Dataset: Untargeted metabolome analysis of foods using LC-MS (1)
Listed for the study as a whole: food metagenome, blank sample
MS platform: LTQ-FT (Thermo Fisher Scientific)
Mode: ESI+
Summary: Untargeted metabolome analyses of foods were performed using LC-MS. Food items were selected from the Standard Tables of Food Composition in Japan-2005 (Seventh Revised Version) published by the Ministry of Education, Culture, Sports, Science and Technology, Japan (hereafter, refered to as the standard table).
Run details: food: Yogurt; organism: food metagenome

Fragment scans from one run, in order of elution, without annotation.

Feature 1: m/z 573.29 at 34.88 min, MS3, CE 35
Vs over 70%: m/z 555.2944
S 30 to 70%: m/z 537.2676
W up to 10%: m/z 385.1279, 519.1782, 545.3422

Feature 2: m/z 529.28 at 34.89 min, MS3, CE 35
Vs over 70%: m/z 511.2244
S 30 to 70%: m/z 493.3663
M 10 to 30%: m/z 383.1758, 494.3073, 512.2858
W up to 10%: m/z 329.1253, 373.2691, 430.2351, 483.3657, 501.3903

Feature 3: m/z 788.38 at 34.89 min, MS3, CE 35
Vs over 70%: m/z 752.4293, 770.3496
W up to 10%: m/z 525.1336, 543.2338, 624.4512, 642.0981, 654.0168, 734.4225, 753.4183, 760.2299

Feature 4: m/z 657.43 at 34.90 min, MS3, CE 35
Vs over 70%: m/z 528.4272, 629.4262
M 10 to 30%: m/z 399.4549, 500.3582, 511.4406, 639.4411, 640.5544
W up to 10%: m/z 371.3762, 380.3838, 510.7534

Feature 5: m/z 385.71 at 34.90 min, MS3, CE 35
Vs over 70%: m/z 376.6749
M 10 to 30%: m/z 353.8937, 362.6992, 367.8136, 371.7454
W up to 10%: m/z 243.0319, 270.0756, 298.2339, 306.3855, 372.4178

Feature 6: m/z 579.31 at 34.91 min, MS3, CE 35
Vs over 70%: m/z 491.0923, 562.2416
S 30 to 70%: m/z 466.2964, 551.4445, 561.6091
M 10 to 30%: m/z 296.2108, 395.2548, 439.3234, 508.2458
W up to 10%: m/z 378.1323

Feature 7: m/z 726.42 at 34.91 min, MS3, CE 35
Vs over 70%: m/z 579.3771
M 10 to 30%: m/z 423.1613, 466.3706, 536.1494
W up to 10%: m/z 324.2187, 367.1116, 394.8499, 438.3018, 551.3318, 708.3920

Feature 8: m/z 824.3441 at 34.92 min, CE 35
Vs over 70%: m/z 579.3329, 726.4400
S 30 to 70%: m/z 466.3459, 564.1454
M 10 to 30%: m/z 536.2700, 586.3834, 677.2680
W up to 10%: m/z 438.2754, 465.1526, 708.4269

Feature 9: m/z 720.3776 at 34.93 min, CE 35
Vs over 70%: m/z 555.2984, 573.3023
S 30 to 70%: m/z 537.2518
M 10 to 30%: m/z 442.2204, 460.2825, 519.2650, 538.3329, 556.3149, 574.3484, 702.3922

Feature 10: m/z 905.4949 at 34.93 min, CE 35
Vs over 70%: m/z 770.3967, 788.4103
S 30 to 70%: m/z 752.3798
M 10 to 30%: m/z 699.3723, 717.4335, 789.4383, 869.4276, 887.4555
W up to 10%: m/z 681.3286, 753.3753

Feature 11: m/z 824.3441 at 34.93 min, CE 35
Vs over 70%: m/z 564.1428, 579.3572, 726.4180
S 30 to 70%: m/z 466.3018, 677.2608
M 10 to 30%: m/z 467.2919, 536.2047, 580.4128, 586.3580, 727.4078

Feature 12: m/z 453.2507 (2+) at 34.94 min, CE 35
Vs over 70%: m/z 529.3065, 788.3199
S 30 to 70%: m/z 377.1646, 428.2929, 444.1959, 478.3571
M 10 to 30%: m/z 385.6966, 394.7795, 435.2737, 770.2581

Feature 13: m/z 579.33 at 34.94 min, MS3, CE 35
Vs over 70%: m/z 491.2037, 562.2734
S 30 to 70%: m/z 551.4364
M 10 to 30%: m/z 296.1653, 466.2708, 508.1779, 561.4205
W up to 10%: m/z 378.1077, 395.0151, 534.5020

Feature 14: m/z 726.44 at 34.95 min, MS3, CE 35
Vs over 70%: m/z 579.4542
S 30 to 70%: m/z 466.3558
M 10 to 30%: m/z 423.2632, 536.1691, 708.4175
W up to 10%: m/z 324.1481, 395.0876, 438.1886, 551.3195, 683.2205

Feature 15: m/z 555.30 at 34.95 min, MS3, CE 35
Vs over 70%: m/z 537.2567
M 10 to 30%: m/z 519.2473
W up to 10%: m/z 367.1058, 424.2074, 466.1525, 484.2371, 509.3297, 510.2700, 520.3513, 527.4153

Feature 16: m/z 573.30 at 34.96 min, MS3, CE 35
Vs over 70%: m/z 555.2839
S 30 to 70%: m/z 537.2744
W up to 10%: m/z 519.2350, 545.4052

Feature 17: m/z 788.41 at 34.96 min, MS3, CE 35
Vs over 70%: m/z 770.3909
S 30 to 70%: m/z 752.3928
W up to 10%: m/z 561.2791, 600.4356, 624.2698, 642.4429, 660.3835, 734.3907, 753.3756, 760.4384

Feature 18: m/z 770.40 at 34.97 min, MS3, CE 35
Vs over 70%: m/z 752.4658
S 30 to 70%: m/z 734.3358
M 10 to 30%: m/z 753.2892
W up to 10%: m/z 507.5126, 525.2974, 600.3779, 642.4575, 716.5031, 735.5000, 751.8591

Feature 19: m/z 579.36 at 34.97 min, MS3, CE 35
Vs over 70%: m/z 491.1873, 562.3613
S 30 to 70%: m/z 466.2189, 561.6074
M 10 to 30%: m/z 296.1418, 395.0635, 508.1804, 551.3581
W up to 10%: m/z 377.4367, 439.3279

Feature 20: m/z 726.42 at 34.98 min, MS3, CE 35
Vs over 70%: m/z 579.4738
M 10 to 30%: m/z 423.2540, 466.2520, 536.3345
W up to 10%: m/z 324.2097, 367.2163, 438.3723, 508.3106, 551.2941, 708.5486

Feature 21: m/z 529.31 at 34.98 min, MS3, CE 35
Vs over 70%: m/z 511.2093
S 30 to 70%: m/z 512.3618
M 10 to 30%: m/z 311.1529, 428.3941, 493.4983, 494.3796
W up to 10%: m/z 266.2620, 284.1848, 355.1532, 430.3890

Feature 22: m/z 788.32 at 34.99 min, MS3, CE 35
Vs over 70%: m/z 752.3358
S 30 to 70%: m/z 770.5330

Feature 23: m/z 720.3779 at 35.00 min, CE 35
Vs over 70%: m/z 555.2915, 573.2902
S 30 to 70%: m/z 537.2491
M 10 to 30%: m/z 442.2136, 460.2423, 519.3016, 538.2811, 556.3091, 574.2580, 702.3799

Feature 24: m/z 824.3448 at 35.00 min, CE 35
Vs over 70%: m/z 579.4075, 726.3973
S 30 to 70%: m/z 466.2618, 564.1845
M 10 to 30%: m/z 536.2159, 586.3262, 677.2298
W up to 10%: m/z 438.3104, 465.1986, 562.3087

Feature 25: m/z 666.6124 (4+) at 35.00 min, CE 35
Vs over 70%: m/z 816.6708
S 30 to 70%: m/z 1993.4860, 1998.7062
M 10 to 30%: m/z 701.9477
W up to 10%: m/z 653.3139, 696.0692, 725.6706, 754.6478, 755.3604, 810.8280

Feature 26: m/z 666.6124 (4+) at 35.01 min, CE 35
Vs over 70%: m/z 816.5325
M 10 to 30%: m/z 640.6494, 701.9520, 725.5626, 810.6256, 1832.2029, 1953.1902, 1985.6854, 1994.9174
W up to 10%: m/z 1999.5773

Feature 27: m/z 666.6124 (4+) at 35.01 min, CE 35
Vs over 70%: m/z 816.7454
M 10 to 30%: m/z 702.0356, 755.3294
W up to 10%: m/z 640.7628, 653.7637, 657.8920, 695.8284, 725.6637, 810.8716, 1991.9490

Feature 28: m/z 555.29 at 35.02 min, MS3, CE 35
Vs over 70%: m/z 537.2474
S 30 to 70%: m/z 519.2679
W up to 10%: m/z 367.1712, 385.2287, 424.1785, 442.1169, 466.2590, 484.1974, 501.9929, 527.3397

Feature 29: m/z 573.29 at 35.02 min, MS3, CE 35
Vs over 70%: m/z 555.3147
S 30 to 70%: m/z 537.2834
W up to 10%: m/z 519.2287, 545.3808

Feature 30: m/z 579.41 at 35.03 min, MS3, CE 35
Vs over 70%: m/z 562.3077
S 30 to 70%: m/z 466.2858, 491.2348, 551.3983
M 10 to 30%: m/z 296.1416, 508.2262, 561.5849
W up to 10%: m/z 395.3102, 439.2718, 490.5703

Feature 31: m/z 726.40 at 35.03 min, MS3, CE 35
Vs over 70%: m/z 579.3681
M 10 to 30%: m/z 423.2733, 466.3779, 536.1669
W up to 10%: m/z 324.2332, 395.2834, 551.4468, 683.1739, 708.4794

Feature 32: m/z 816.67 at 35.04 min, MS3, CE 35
Vs over 70%: m/z 755.3066
W up to 10%: m/z 640.4761, 732.5634, 749.4588, 779.1417, 804.5731

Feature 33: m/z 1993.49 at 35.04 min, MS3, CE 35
Vs over 70%: m/z 1974.5540
S 30 to 70%: m/z 1921.5134, 1964.3975
M 10 to 30%: m/z 1972.7190, 1975.7761, 1979.2576, 1982.6482, 1984.5723, 1986.5686, 1987.5681

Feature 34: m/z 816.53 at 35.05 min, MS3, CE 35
Vs over 70%: m/z 755.1800
M 10 to 30%: m/z 749.3178
W up to 10%: m/z 693.2818, 734.1202, 795.8976, 804.8487

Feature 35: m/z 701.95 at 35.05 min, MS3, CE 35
Vs over 70%: m/z 640.5312
M 10 to 30%: m/z 634.6557
W up to 10%: m/z 609.0423, 655.1420, 690.1594, 692.6793

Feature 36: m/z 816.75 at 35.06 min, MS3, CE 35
Vs over 70%: m/z 755.3428
M 10 to 30%: m/z 749.4924
W up to 10%: m/z 640.4420, 712.3724, 732.7946, 779.0090, 804.9739

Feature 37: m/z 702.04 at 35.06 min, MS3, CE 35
Vs over 70%: m/z 640.6092
W up to 10%: m/z 634.5877, 641.2725, 690.0620

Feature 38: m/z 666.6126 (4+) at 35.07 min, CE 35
Vs over 70%: m/z 816.6790
M 10 to 30%: m/z 701.9158
W up to 10%: m/z 640.7293, 657.8127, 695.9451, 725.6220, 754.7182, 755.3671, 810.7233, 1998.4755

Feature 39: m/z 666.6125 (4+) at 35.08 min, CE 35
Vs over 70%: m/z 816.5515
S 30 to 70%: m/z 1985.9703
M 10 to 30%: m/z 701.8588, 755.0259, 810.7420, 1997.2722
W up to 10%: m/z 653.3181, 725.3829, 1947.4402, 1968.6263

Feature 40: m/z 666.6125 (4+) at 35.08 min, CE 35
Vs over 70%: m/z 816.7400
M 10 to 30%: m/z 754.9473, 1995.2269
W up to 10%: m/z 653.3780, 657.8804, 701.9578, 725.6877, 810.7731, 1953.2244, 1992.5720

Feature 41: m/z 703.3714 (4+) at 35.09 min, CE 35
Vs over 70%: m/z 865.7185
M 10 to 30%: m/z 751.0656
W up to 10%: m/z 774.6264, 859.8420, 1854.7404, 1934.7858, 1948.1429, 1963.8641, 1989.3793, 1995.7062

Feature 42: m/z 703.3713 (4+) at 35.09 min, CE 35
Vs over 70%: m/z 865.8381
M 10 to 30%: m/z 751.1603
W up to 10%: m/z 694.6920, 774.6083, 803.6896, 860.0150, 1132.3738, 1903.3920, 1960.1129, 1997.9528

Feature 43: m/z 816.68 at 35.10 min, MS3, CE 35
Vs over 70%: m/z 755.3008
M 10 to 30%: m/z 749.3930
W up to 10%: m/z 640.5088, 745.8790, 772.9432, 778.9654

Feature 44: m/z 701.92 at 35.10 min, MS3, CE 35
Vs over 70%: m/z 640.5937
W up to 10%: m/z 634.6083, 665.0397, 691.0571

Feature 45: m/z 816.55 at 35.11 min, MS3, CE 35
Vs over 70%: m/z 755.2322
M 10 to 30%: m/z 749.1912
W up to 10%: m/z 640.4140, 693.1308, 732.4991, 795.3574, 804.6556

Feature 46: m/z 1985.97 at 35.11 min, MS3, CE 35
Vs over 70%: m/z 1945.0669
S 30 to 70%: m/z 1968.8113
M 10 to 30%: m/z 1864.7092, 1894.8579, 1950.4177, 1956.2957, 1960.0681, 1967.2769, 1978.2068, 1980.0698

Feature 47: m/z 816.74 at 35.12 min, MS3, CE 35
Vs over 70%: m/z 755.3551
M 10 to 30%: m/z 749.5604
W up to 10%: m/z 640.5837, 732.6120, 756.0259, 773.2357, 778.8127, 805.0228

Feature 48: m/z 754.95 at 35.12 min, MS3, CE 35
Vs over 70%: m/z 693.2835
S 30 to 70%: m/z 640.6851
M 10 to 30%: m/z 657.8057, 712.1855, 717.6292, 718.3718, 738.0588, 740.5472
W up to 10%: m/z 638.5335, 674.0236

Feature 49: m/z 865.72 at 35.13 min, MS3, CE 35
Vs over 70%: m/z 821.8885, 844.3887
S 30 to 70%: m/z 332.1764, 755.0422, 853.8834
M 10 to 30%: m/z 806.6999, 828.0403, 832.8838, 850.3630, 856.6246

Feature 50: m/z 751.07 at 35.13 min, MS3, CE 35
Vs over 70%: m/z 332.2002, 741.8981
S 30 to 70%: m/z 640.6921, 641.6495, 701.4968, 724.0673, 729.5621, 730.3483, 735.9899
M 10 to 30%: m/z 314.3720

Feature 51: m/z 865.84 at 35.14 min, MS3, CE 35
Vs over 70%: m/z 806.3860, 854.0839
S 30 to 70%: m/z 332.2697, 793.2800, 816.4036, 821.8730, 828.2385, 844.2615, 844.9323
M 10 to 30%: m/z 850.9138

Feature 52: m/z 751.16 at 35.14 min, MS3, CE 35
Vs over 70%: m/z 332.2401, 640.4743, 707.6210
S 30 to 70%: m/z 634.8357, 654.8063, 677.5643, 682.3004, 713.5490, 730.7128, 735.9669

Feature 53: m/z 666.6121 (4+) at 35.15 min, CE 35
Vs over 70%: m/z 816.6252
M 10 to 30%: m/z 701.9294, 755.4377, 810.8046
W up to 10%: m/z 653.5084, 725.5953, 754.6137, 1975.3771, 1981.4674, 1991.8114

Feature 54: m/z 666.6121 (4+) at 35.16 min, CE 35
Vs over 70%: m/z 816.7160
M 10 to 30%: m/z 702.0410, 755.0040
W up to 10%: m/z 640.6680, 653.5052, 657.8654, 696.0903, 725.7034, 755.7315, 810.7908

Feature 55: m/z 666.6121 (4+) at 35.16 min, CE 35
Vs over 70%: m/z 816.5374
M 10 to 30%: m/z 653.4589, 701.9150, 1979.5485, 1999.9540
W up to 10%: m/z 725.6101, 754.5618, 755.3082, 810.6686, 1972.4856

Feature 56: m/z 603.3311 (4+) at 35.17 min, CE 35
Vs over 70%: m/z 745.6148, 769.3129
S 30 to 70%: m/z 577.1686, 594.5575
M 10 to 30%: m/z 559.4916, 693.4214, 702.0087, 707.9998, 739.6674, 798.2006

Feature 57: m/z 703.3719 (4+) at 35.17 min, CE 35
Vs over 70%: m/z 865.7265
M 10 to 30%: m/z 750.9720, 859.7894
W up to 10%: m/z 690.1974, 745.0742, 774.6923, 803.6983, 1132.4043, 1956.2035, 1997.8976

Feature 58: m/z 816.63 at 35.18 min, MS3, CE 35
Vs over 70%: m/z 755.3149
M 10 to 30%: m/z 749.4306
W up to 10%: m/z 640.5841, 664.4199, 732.5261, 745.9557, 772.8748, 779.0694, 804.8551

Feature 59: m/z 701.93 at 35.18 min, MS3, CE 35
Vs over 70%: m/z 640.6260
M 10 to 30%: m/z 634.7054
W up to 10%: m/z 641.8434, 658.1195, 690.5462

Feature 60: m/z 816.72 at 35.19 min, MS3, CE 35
Vs over 70%: m/z 755.3286
W up to 10%: m/z 640.6155, 732.5092, 749.3317, 755.9858, 778.8314
